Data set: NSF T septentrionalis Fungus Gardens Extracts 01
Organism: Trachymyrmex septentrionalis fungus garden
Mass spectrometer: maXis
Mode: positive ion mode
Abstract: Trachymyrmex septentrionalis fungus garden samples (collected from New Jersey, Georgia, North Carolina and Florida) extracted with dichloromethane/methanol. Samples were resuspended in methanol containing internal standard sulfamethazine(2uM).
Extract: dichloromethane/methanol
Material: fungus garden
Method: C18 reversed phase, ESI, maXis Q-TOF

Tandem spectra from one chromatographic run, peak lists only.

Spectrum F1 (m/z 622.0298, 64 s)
{"msms": [[236.110,132],[244.096,104],[245.932,117],[247.016,94],[273.027,143],[316.008,125],[316.101,106],[321.084,91],[329.189,102],[329.955,114],[342.079,102],[352.057,112],[359.096,115],[386.966,86],[395.979,162],[475.452,104],[484.019,125],[495.299,86],[533.145,109],[540.007,242],[558.013,210],[622.026,999]]}

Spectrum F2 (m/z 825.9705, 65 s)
{"msms": [[283.062,91],[329.903,107],[352.060,69],[385.169,78],[394.086,78],[413.008,81],[420.137,70],[450.076,68],[450.902,65],[485.108,60],[489.054,111],[494.046,59],[531.093,59],[540.058,95],[549.953,74],[598.539,76],[620.040,69],[620.478,95],[695.013,81],[713.947,67],[822.028,207],[825.961,999]]}

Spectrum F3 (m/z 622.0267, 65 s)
{"msms": [[221.012,81],[229.106,85],[241.104,75],[283.079,79],[293.012,86],[311.960,72],[314.091,67],[314.199,150],[333.964,78],[339.007,63],[400.952,62],[417.387,58],[429.075,111],[445.078,87],[451.059,55],[471.118,76],[492.997,61],[514.126,99],[533.076,59],[540.011,296],[559.043,58],[622.032,999]]}

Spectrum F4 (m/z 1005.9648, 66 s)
{"msms": [[227.093,161],[296.077,104],[323.110,114],[326.124,170],[330.060,111],[358.093,120],[429.202,111],[434.058,129],[464.990,114],[493.116,111],[522.982,107],[568.055,113],[595.266,143],[611.580,114],[627.003,117],[629.528,138],[687.550,128],[777.528,200],[795.037,144],[843.050,113],[922.018,321],[1005.952,999]]}

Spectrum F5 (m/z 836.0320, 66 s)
{"msms": [[254.079,150],[265.106,158],[311.149,209],[349.090,156],[366.293,175],[424.059,173],[433.122,133],[450.060,190],[453.037,152],[453.845,141],[455.478,145],[510.493,143],[511.089,185],[525.804,152],[567.522,198],[587.100,135],[590.536,209],[611.956,190],[734.163,198],[808.002,999],[809.012,232],[836.036,430]]}

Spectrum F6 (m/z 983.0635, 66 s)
{"msms": [[279.045,115],[315.108,100],[319.089,149],[325.233,86],[435.058,129],[509.130,91],[555.941,122],[623.922,125],[673.551,88],[685.880,103],[704.155,113],[729.876,96],[740.441,113],[771.549,151],[787.348,115],[808.012,89],[922.016,999],[923.008,113],[924.020,92],[943.988,102],[944.052,105],[945.022,96]]}

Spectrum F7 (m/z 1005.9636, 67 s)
{"msms": [[280.058,105],[319.081,112],[399.119,121],[443.118,147],[448.137,114],[454.992,105],[510.446,164],[513.428,121],[528.923,131],[568.949,107],[646.020,119],[651.014,159],[652.517,102],[708.030,102],[713.862,112],[719.255,174],[723.961,109],[856.092,110],[905.517,104],[922.011,160],[944.010,285],[1005.952,999]]}

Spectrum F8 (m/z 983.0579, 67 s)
{"msms": [[213.040,118],[225.049,167],[277.068,107],[310.088,148],[405.017,183],[419.004,111],[484.134,98],[525.596,137],[531.007,107],[567.110,121],[637.526,104],[685.847,108],[693.522,113],[727.983,114],[732.052,111],[757.415,113],[771.228,117],[867.682,99],[922.020,999],[922.997,154],[923.043,155],[981.060,107]]}

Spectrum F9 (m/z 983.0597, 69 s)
{"msms": [[213.111,191],[319.083,234],[325.135,136],[412.074,189],[536.503,138],[551.008,138],[554.098,145],[556.899,132],[560.947,132],[571.633,150],[624.195,140],[628.522,177],[657.265,151],[667.444,238],[672.390,145],[679.056,145],[739.596,214],[761.031,222],[900.929,128],[922.009,999],[923.004,167],[944.175,171]]}

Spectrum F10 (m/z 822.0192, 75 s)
{"msms": [[251.093,161],[319.076,88],[399.035,99],[447.076,150],[465.029,108],[489.496,139],[499.986,110],[506.036,102],[517.936,100],[524.161,164],[527.692,239],[531.241,126],[542.991,132],[545.051,91],[563.084,134],[564.668,113],[577.989,126],[599.052,100],[620.476,118],[623.987,139],[697.015,86],[822.016,999]]}

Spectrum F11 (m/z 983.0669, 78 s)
{"msms": [[226.034,103],[311.079,113],[318.140,140],[359.032,122],[362.983,106],[411.033,138],[480.472,113],[503.030,135],[531.750,117],[595.071,132],[603.979,138],[615.539,103],[633.211,106],[661.859,108],[663.520,130],[684.494,127],[736.995,113],[786.339,171],[801.990,109],[922.010,999],[923.013,231],[923.971,105]]}

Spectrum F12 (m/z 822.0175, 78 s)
{"msms": [[224.033,152],[327.094,225],[333.000,174],[370.104,243],[408.090,154],[436.045,216],[437.980,212],[452.020,183],[458.087,158],[484.099,187],[510.998,216],[528.069,174],[534.028,201],[567.975,205],[575.117,143],[623.112,154],[636.107,214],[681.244,219],[695.023,161],[705.043,172],[819.984,167],[822.012,999]]}

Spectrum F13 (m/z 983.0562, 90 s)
{"msms": [[224.020,88],[289.064,84],[372.017,110],[385.940,90],[398.027,170],[410.142,99],[462.320,124],[526.162,126],[545.932,121],[563.127,84],[574.834,90],[639.914,126],[664.987,99],[723.974,119],[731.188,108],[736.513,99],[755.143,110],[771.114,92],[775.812,121],[815.079,89],[922.011,999],[923.002,260]]}

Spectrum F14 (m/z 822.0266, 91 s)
{"msms": [[267.888,612],[275.094,612],[292.124,935],[299.121,709],[330.093,765],[364.092,508],[366.724,395],[376.985,387],[433.755,596],[456.094,790],[492.979,540],[493.022,596],[499.920,910],[527.962,411],[528.939,419],[559.506,508],[561.923,556],[567.186,475],[578.519,999],[600.966,411],[634.127,572],[666.997,403]]}

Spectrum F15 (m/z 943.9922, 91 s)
{"msms": [[202.055,141],[255.046,134],[256.066,88],[323.122,76],[417.973,123],[440.046,80],[442.489,85],[486.465,148],[496.984,81],[511.454,88],[538.834,93],[582.982,93],[615.992,76],[625.129,90],[631.437,129],[645.470,132],[666.010,97],[697.930,78],[708.961,131],[819.861,109],[902.015,122],[943.997,999]]}

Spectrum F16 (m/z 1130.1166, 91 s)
{"msms": [[209.116,436],[210.116,282],[218.112,136],[224.029,99],[290.100,112],[414.270,103],[421.088,130],[457.237,127],[471.847,103],[564.074,100],[564.421,84],[735.547,152],[748.039,115],[797.074,130],[818.864,119],[836.025,100],[849.905,87],[860.991,91],[882.908,125],[943.997,999],[944.992,214],[1066.023,91]]}

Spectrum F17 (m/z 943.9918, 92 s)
{"msms": [[225.066,85],[243.088,67],[256.125,69],[383.995,78],[395.014,60],[404.480,122],[433.997,111],[503.687,80],[507.481,101],[513.303,62],[527.037,68],[632.485,80],[649.013,130],[686.928,69],[692.143,64],[699.058,81],[748.914,86],[749.218,60],[780.827,69],[902.017,70],[931.557,97],[943.990,999]]}

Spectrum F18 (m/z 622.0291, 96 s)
{"msms": [[209.099,58],[224.031,89],[250.905,56],[256.119,70],[267.155,66],[303.088,51],[310.132,66],[324.940,103],[353.058,58],[398.084,62],[414.100,84],[436.134,80],[440.069,83],[440.168,55],[450.092,52],[486.127,52],[494.211,76],[497.279,70],[531.985,54],[540.015,71],[554.969,77],[622.031,999]]}

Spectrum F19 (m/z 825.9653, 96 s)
{"msms": [[281.129,82],[390.189,106],[442.494,108],[464.108,91],[493.050,85],[493.207,82],[502.236,111],[517.282,102],[520.067,89],[531.978,98],[539.210,86],[581.930,99],[621.133,84],[626.409,85],[628.481,107],[629.580,105],[644.091,108],[693.948,89],[793.084,84],[822.021,121],[824.021,105],[825.965,999]]}

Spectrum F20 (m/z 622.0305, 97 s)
{"msms": [[207.063,72],[224.096,87],[245.942,121],[280.118,120],[306.073,83],[329.102,89],[338.111,88],[349.081,81],[362.989,72],[364.143,104],[401.098,67],[403.000,62],[422.139,70],[436.133,58],[443.132,70],[478.009,114],[480.007,103],[487.051,83],[491.023,90],[540.010,89],[552.076,83],[622.031,999]]}

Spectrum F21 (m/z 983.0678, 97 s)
{"msms": [[209.078,115],[224.027,96],[256.121,102],[264.020,89],[356.980,107],[357.071,77],[481.953,74],[502.089,119],[517.993,109],[533.542,122],[542.058,133],[553.956,78],[614.987,85],[620.471,123],[631.840,99],[652.115,80],[661.962,146],[755.408,77],[760.378,98],[922.014,999],[923.021,274],[944.005,208]]}

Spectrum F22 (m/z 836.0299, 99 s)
{"msms": [[223.088,115],[247.105,127],[256.062,152],[425.180,115],[447.107,119],[460.978,125],[504.593,113],[529.051,218],[531.578,119],[536.985,171],[540.900,160],[596.000,131],[614.450,148],[621.053,153],[639.705,112],[646.964,187],[648.035,176],[719.098,167],[801.242,110],[807.994,999],[809.003,356],[836.040,643]]}

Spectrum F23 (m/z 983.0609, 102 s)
{"msms": [[245.932,109],[428.170,106],[434.039,131],[472.025,111],[550.144,132],[577.273,121],[590.920,104],[625.013,121],[652.013,104],[702.144,96],[703.591,139],[738.054,164],[747.053,127],[761.951,104],[779.517,288],[791.107,99],[797.011,173],[828.841,94],[834.651,96],[922.003,999],[922.991,169],[943.176,141]]}

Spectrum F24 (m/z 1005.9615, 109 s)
{"msms": [[211.100,127],[267.161,95],[329.136,95],[334.182,86],[424.466,115],[499.500,135],[562.208,107],[568.085,90],[613.159,95],[622.466,157],[631.754,157],[666.093,117],[710.648,134],[731.757,100],[736.467,161],[861.121,90],[881.942,114],[922.005,321],[944.005,195],[944.975,96],[947.031,92],[1005.957,999]]}

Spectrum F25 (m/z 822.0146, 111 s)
{"msms": [[225.108,488],[235.090,626],[263.981,999],[321.045,473],[371.148,481],[407.055,618],[516.009,435],[535.929,587],[543.022,694],[561.076,397],[582.781,420],[609.013,443],[610.981,534],[611.219,389],[629.914,610],[630.183,526],[631.428,587],[653.022,389],[657.203,603],[672.817,389],[707.933,443],[748.962,450]]}

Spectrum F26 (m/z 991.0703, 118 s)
{"msms": [[173.102,148],[334.060,138],[396.991,117],[476.023,144],[486.159,119],[503.990,113],[515.962,117],[588.851,194],[598.918,113],[649.024,136],[669.960,120],[681.874,193],[740.203,146],[758.802,186],[781.022,117],[789.121,110],[791.211,124],[820.785,110],[915.951,112],[922.007,999],[923.022,139],[930.380,136]]}

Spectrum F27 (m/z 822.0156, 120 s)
{"msms": [[245.078,407],[261.026,470],[262.039,339],[283.116,439],[358.934,407],[426.765,298],[443.923,534],[466.968,335],[470.917,470],[486.769,497],[488.535,457],[520.100,285],[523.193,267],[579.381,298],[615.041,294],[616.713,321],[617.012,384],[619.099,276],[661.506,253],[757.244,357],[794.183,344],[822.011,999]]}

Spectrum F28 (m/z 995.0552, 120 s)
{"msms": [[186.048,160],[221.077,111],[293.104,104],[323.080,147],[336.877,182],[522.123,113],[577.102,133],[583.958,172],[588.729,115],[606.964,145],[640.839,121],[671.993,121],[690.642,107],[706.827,141],[709.406,227],[712.972,176],[785.910,172],[846.079,166],[849.063,104],[922.001,999],[923.015,753],[952.310,127]]}

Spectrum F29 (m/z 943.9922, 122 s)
{"msms": [[348.966,91],[386.935,64],[395.479,46],[424.971,86],[428.865,55],[474.726,47],[480.490,102],[483.004,91],[567.388,60],[579.778,49],[609.996,64],[614.853,54],[628.159,70],[632.044,51],[646.096,48],[656.101,48],[765.963,99],[864.831,51],[902.007,51],[904.009,60],[915.316,70],[943.990,999]]}

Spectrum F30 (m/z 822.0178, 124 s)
{"msms": [[306.920,103],[325.127,187],[398.940,147],[400.926,122],[409.080,71],[431.970,139],[449.899,132],[453.148,118],[505.051,176],[520.998,109],[531.173,124],[559.957,80],[563.084,168],[607.966,76],[615.083,76],[633.505,208],[637.487,124],[678.110,117],[690.000,82],[721.046,149],[798.797,92],[822.011,999]]}

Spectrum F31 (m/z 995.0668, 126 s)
{"msms": [[275.087,73],[288.065,71],[294.134,100],[398.986,92],[403.975,126],[407.165,122],[409.013,81],[471.147,120],[528.897,86],[535.189,73],[572.977,90],[584.917,67],[623.002,104],[641.062,92],[822.016,77],[879.548,68],[908.683,96],[922.019,999],[923.029,90],[924.022,189],[969.028,135],[976.065,107]]}

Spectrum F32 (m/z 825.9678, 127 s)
{"msms": [[239.127,98],[240.092,82],[240.128,92],[278.054,102],[300.055,121],[339.067,88],[357.094,78],[416.983,90],[450.082,88],[472.042,78],[530.005,79],[544.804,80],[545.033,98],[551.980,91],[610.692,89],[685.991,94],[710.891,109],[734.950,79],[822.012,89],[823.011,90],[823.064,80],[825.965,999]]}

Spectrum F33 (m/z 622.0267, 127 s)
{"msms": [[235.051,98],[268.172,121],[275.091,193],[287.070,138],[317.097,115],[323.070,119],[333.000,131],[361.034,133],[364.277,124],[369.053,96],[379.099,119],[390.968,86],[408.024,222],[435.147,110],[441.056,100],[475.997,84],[477.987,160],[482.857,102],[540.000,165],[558.036,100],[602.040,202],[622.025,999]]}

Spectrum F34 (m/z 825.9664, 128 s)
{"msms": [[199.056,103],[257.047,78],[282.205,53],[321.128,70],[409.975,87],[454.957,43],[459.075,49],[486.082,60],[514.964,45],[517.475,69],[541.131,79],[547.487,103],[598.839,64],[614.832,62],[638.999,47],[689.038,49],[693.938,43],[695.918,67],[734.786,81],[744.769,45],[823.004,48],[825.970,999]]}

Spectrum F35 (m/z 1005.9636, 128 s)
{"msms": [[223.075,87],[280.810,79],[413.017,135],[443.194,112],[453.043,96],[454.039,102],[467.206,86],[511.040,129],[544.483,80],[679.155,112],[708.919,122],[709.333,90],[726.629,92],[806.801,152],[834.189,97],[888.025,90],[913.936,93],[943.994,289],[944.075,82],[945.019,150],[969.851,79],[1005.970,999]]}

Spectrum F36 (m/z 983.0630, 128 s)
{"msms": [[348.908,90],[355.059,63],[357.070,67],[450.930,86],[470.864,82],[493.874,75],[497.083,78],[523.503,128],[559.173,88],[571.919,73],[607.978,76],[660.786,104],[671.998,66],[677.446,120],[696.357,71],[703.905,66],[796.112,73],[840.235,69],[922.020,999],[923.008,387],[924.030,112],[944.003,69]]}

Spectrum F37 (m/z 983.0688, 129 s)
{"msms": [[207.097,81],[225.053,108],[253.144,103],[450.036,120],[490.968,114],[498.972,79],[515.923,107],[518.508,88],[555.002,78],[645.842,74],[660.862,88],[662.931,120],[663.148,86],[666.920,79],[695.661,96],[739.389,79],[788.569,86],[799.912,130],[880.928,87],[922.017,999],[923.012,199],[924.016,78]]}

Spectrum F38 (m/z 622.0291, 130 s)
{"msms": [[222.077,70],[270.021,108],[283.093,70],[291.910,105],[337.100,110],[371.068,98],[372.933,72],[395.970,105],[426.120,104],[432.894,82],[439.041,81],[439.982,82],[447.041,73],[465.994,79],[476.005,138],[478.004,143],[478.956,72],[495.351,95],[510.098,116],[540.009,187],[595.204,79],[622.032,999]]}

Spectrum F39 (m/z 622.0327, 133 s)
{"msms": [[319.035,129],[323.111,100],[324.145,133],[337.129,128],[341.240,120],[352.096,134],[354.944,146],[361.048,116],[373.066,118],[387.079,131],[406.936,121],[424.229,128],[425.952,146],[430.842,101],[453.947,95],[504.239,96],[508.453,121],[509.018,101],[540.002,110],[547.101,121],[560.041,128],[622.032,999]]}

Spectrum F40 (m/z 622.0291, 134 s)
{"msms": [[184.032,113],[233.968,105],[248.983,163],[280.958,102],[287.049,102],[302.936,144],[318.866,115],[320.987,102],[323.155,174],[337.150,118],[339.136,137],[349.004,145],[350.999,101],[355.179,122],[390.072,134],[400.022,137],[433.160,113],[437.983,160],[451.010,101],[541.023,119],[619.064,133],[622.032,999]]}

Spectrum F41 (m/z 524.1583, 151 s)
{"msms": [[185.072,142],[205.038,116],[222.064,118],[243.156,97],[251.122,110],[255.120,114],[277.106,116],[281.137,151],[291.120,168],[300.930,106],[301.075,999],[302.072,192],[303.092,142],[304.987,123],[318.097,100],[353.130,100],[357.050,113],[371.010,125],[371.079,125],[427.074,135],[486.374,145],[500.161,100]]}

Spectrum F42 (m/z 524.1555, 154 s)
{"msms": [[205.132,89],[208.009,90],[223.064,116],[226.026,164],[231.009,114],[243.116,97],[246.074,203],[247.075,86],[266.133,89],[275.996,94],[288.217,88],[301.072,999],[301.124,115],[302.072,148],[303.067,132],[307.049,86],[310.134,103],[322.022,87],[340.137,79],[365.155,82],[409.071,109],[436.106,81]]}

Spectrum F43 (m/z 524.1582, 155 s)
{"msms": [[213.128,57],[217.062,63],[226.027,85],[239.135,58],[241.076,56],[243.060,41],[246.074,149],[263.128,47],[271.045,51],[293.107,39],[293.167,55],[301.073,999],[302.081,135],[303.075,53],[320.082,39],[337.116,61],[351.978,39],[371.117,52],[397.091,40],[431.064,44],[437.237,48],[461.997,42]]}

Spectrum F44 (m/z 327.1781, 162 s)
{"msms": [[172.112,279],[187.164,216],[190.084,77],[192.020,198],[211.145,115],[218.118,95],[222.806,113],[227.107,125],[229.058,164],[231.140,131],[238.910,109],[247.097,285],[250.051,198],[268.041,129],[280.102,135],[307.154,111],[310.166,151],[327.182,999]]}

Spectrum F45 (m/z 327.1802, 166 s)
{"msms": [[191.030,119],[203.107,192],[204.129,156],[206.133,153],[220.093,113],[226.088,83],[232.060,97],[234.148,64],[254.995,111],[259.091,84],[271.002,108],[273.158,150],[275.085,91],[276.156,125],[278.251,111],[285.743,56],[293.017,105],[294.132,66],[307.045,97],[307.147,91],[325.185,108],[327.178,999]]}

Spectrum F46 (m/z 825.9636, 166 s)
{"msms": [[218.098,130],[282.138,151],[293.099,227],[406.098,134],[416.897,115],[429.473,113],[449.163,196],[450.196,102],[457.103,117],[480.147,102],[481.170,130],[486.913,113],[495.555,117],[519.192,127],[546.571,132],[593.122,107],[634.595,151],[663.681,107],[693.954,120],[744.269,122],[789.236,107],[825.975,999]]}

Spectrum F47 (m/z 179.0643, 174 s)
{"msms": [[103.871,44],[179.062,999]]}

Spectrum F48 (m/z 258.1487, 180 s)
{"msms": [[170.072,56],[172.064,119],[177.066,122],[185.096,262],[187.091,75],[189.126,67],[195.081,139],[196.083,81],[198.074,111],[201.007,86],[202.036,42],[213.089,999],[214.098,236],[227.143,78],[228.104,59],[239.964,65],[242.121,89]]}

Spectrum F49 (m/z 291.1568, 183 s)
{"msms": [[173.142,112],[179.041,128],[187.135,125],[193.054,119],[202.079,153],[203.101,120],[203.140,245],[208.090,145],[229.094,114],[238.119,134],[243.052,133],[245.085,171],[254.153,152],[256.121,138],[269.045,125],[272.074,112],[272.208,126],[273.068,114],[274.180,182],[287.080,103],[289.167,999],[291.160,168]]}

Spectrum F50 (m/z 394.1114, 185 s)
{"msms": [[193.051,74],[206.254,72],[210.118,68],[225.096,88],[229.081,68],[233.024,123],[237.123,64],[239.155,71],[243.045,83],[245.142,80],[261.061,146],[263.081,87],[267.009,64],[271.109,69],[284.982,87],[285.083,61],[289.114,65],[318.871,66],[333.168,67],[334.083,96],[361.167,68],[394.107,999]]}

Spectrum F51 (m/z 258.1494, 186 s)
{"msms": [[163.055,34],[165.154,22],[179.073,56],[180.107,26],[183.090,37],[184.050,37],[185.096,236],[186.066,24],[186.091,39],[186.183,23],[190.082,23],[190.140,22],[195.083,186],[197.054,31],[197.081,24],[198.065,75],[203.151,36],[213.092,999],[214.094,114],[236.002,33],[247.088,34],[256.261,25]]}

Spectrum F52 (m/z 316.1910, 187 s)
{"msms": [[166.075,69],[175.147,62],[182.093,51],[183.088,59],[187.111,51],[189.087,64],[193.082,69],[196.019,62],[198.046,55],[198.133,84],[201.128,82],[210.053,93],[210.079,75],[215.148,67],[225.069,76],[250.102,65],[254.195,72],[282.042,58],[296.128,59],[305.059,54],[314.211,59],[316.191,999]]}

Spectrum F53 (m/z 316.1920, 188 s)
{"msms": [[174.099,118],[177.123,126],[186.129,112],[191.131,132],[205.155,98],[207.026,134],[211.052,109],[213.973,103],[215.144,195],[222.147,114],[225.087,105],[229.080,111],[247.068,97],[250.120,112],[251.036,148],[260.063,149],[261.159,137],[269.004,178],[271.052,140],[273.036,95],[296.129,120],[316.190,999]]}

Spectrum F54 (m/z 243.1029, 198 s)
{"msms": [[169.074,139],[178.077,999],[179.086,801],[180.091,170],[181.028,76],[181.059,101],[182.070,485],[195.064,144],[196.086,102],[197.094,294],[205.242,42],[208.086,93],[210.073,116],[214.106,121],[217.005,112],[224.077,129],[225.102,135],[226.092,217]]}

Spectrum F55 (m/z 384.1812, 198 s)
{"msms": [[192.069,102],[196.085,105],[199.150,213],[213.166,98],[215.047,101],[226.130,145],[237.091,140],[240.096,103],[240.150,116],[253.112,122],[255.138,170],[283.167,144],[287.035,118],[287.139,143],[322.189,105],[323.091,141],[323.153,116],[330.174,110],[340.195,257],[341.213,120],[369.160,105],[384.180,999]]}

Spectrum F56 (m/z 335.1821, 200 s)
{"msms": [[182.102,142],[187.073,136],[197.123,163],[199.109,148],[203.118,129],[205.158,182],[211.091,164],[218.066,132],[225.088,231],[225.129,231],[229.267,172],[231.091,196],[231.167,150],[239.136,140],[248.130,132],[269.184,230],[289.177,134],[315.155,175],[316.193,999],[317.196,313],[326.011,131],[333.201,215]]}

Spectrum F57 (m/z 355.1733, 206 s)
{"msms": [[177.124,68],[184.078,68],[197.091,63],[197.131,64],[198.109,72],[198.126,73],[199.145,65],[201.124,91],[205.097,89],[213.127,77],[218.127,63],[233.060,65],[236.090,103],[241.087,71],[260.124,90],[261.166,68],[276.047,66],[311.035,70],[313.208,68],[317.060,68],[353.196,122],[355.173,999]]}

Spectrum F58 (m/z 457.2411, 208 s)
{"msms": [[176.106,89],[179.039,98],[183.076,109],[192.104,90],[207.116,80],[209.131,87],[245.067,87],[254.100,80],[279.192,91],[282.107,81],[295.191,88],[307.152,86],[321.156,88],[344.132,81],[355.222,108],[381.193,95],[389.182,80],[420.257,83],[439.222,113],[454.263,88],[455.219,132],[457.242,999]]}

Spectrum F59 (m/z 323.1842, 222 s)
{"msms": [[204.099,174],[208.134,171],[223.153,174],[226.118,219],[231.144,273],[233.114,170],[234.069,211],[237.088,413],[241.159,158],[242.089,197],[249.134,165],[256.147,197],[257.122,201],[261.114,171],[269.187,209],[277.104,225],[293.183,164],[305.136,164],[305.171,177],[313.145,170],[315.188,241],[323.182,999]]}

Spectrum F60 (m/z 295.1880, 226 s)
{"msms": [[173.099,117],[175.075,101],[177.079,62],[177.128,82],[199.065,153],[203.176,73],[205.058,57],[213.088,118],[215.146,88],[216.111,111],[221.120,119],[229.122,92],[230.087,128],[231.020,69],[231.107,51],[246.150,92],[259.069,107],[273.182,91],[275.076,80],[277.050,51],[277.173,66],[295.188,999]]}
